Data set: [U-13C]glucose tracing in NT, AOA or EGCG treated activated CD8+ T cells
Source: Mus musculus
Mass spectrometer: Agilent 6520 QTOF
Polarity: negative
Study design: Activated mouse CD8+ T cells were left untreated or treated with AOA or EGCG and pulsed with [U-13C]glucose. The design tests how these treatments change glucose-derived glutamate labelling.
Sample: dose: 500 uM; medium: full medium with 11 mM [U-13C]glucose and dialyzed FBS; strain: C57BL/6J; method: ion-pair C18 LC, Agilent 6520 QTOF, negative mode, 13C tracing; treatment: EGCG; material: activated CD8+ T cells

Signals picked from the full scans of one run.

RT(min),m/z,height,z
6.11,1337.090,1.3e3,-
6.11,1541.730,1.2e3,-
6.11,759.370,2.6e3,-
6.11,1337.267,2.2e3,-
6.11,1382.087,1.3e3,1
6.11,1427.745,1.2e3,-
6.11,1223.789,1.2e3,-
6.12,963.339,3.6e3,-
6.12,590.902,3.3e3,-
6.12,725.374,1.9e3,-
6.12,1246.113,1.8e3,1
6.12,1473.234,1.6e3,2
6.12,1201.118,1.6e3,-
6.12,1291.437,1.5e3,-
6.12,1201.450,1.2e3,-
6.12,1303.780,1.2e3,1
6.12,997.829,4.4e3,1
6.12,929.340,4.1e3,2
6.12,1472.739,3.6e3,-
6.12,726.878,2.3e3,-
6.12,1439.248,1.7e3,-
6.12,1178.125,1.6e3,1
6.12,1178.463,1.2e3,-
6.12,1246.448,1.1e3,-
6.12,690.878,1.5e3,-
6.12,1507.235,1.3e3,-
6.12,1574.722,1.1e3,-
6.13,1370.756,3.5e3,1
6.13,1438.743,2.7e3,-
6.13,1269.108,1.5e3,-
6.13,1541.229,1.3e3,-
6.13,1110.139,1.2e3,-
6.13,1201.289,2.6e3,-
6.13,1506.731,1.9e3,-
6.13,930.842,1.6e3,-
6.13,1298.760,1.2e3,-
6.13,1314.432,1.1e3,-
6.14,862.853,2.0e3,-
6.14,1155.462,1.7e3,-
6.14,1223.451,1.7e3,-
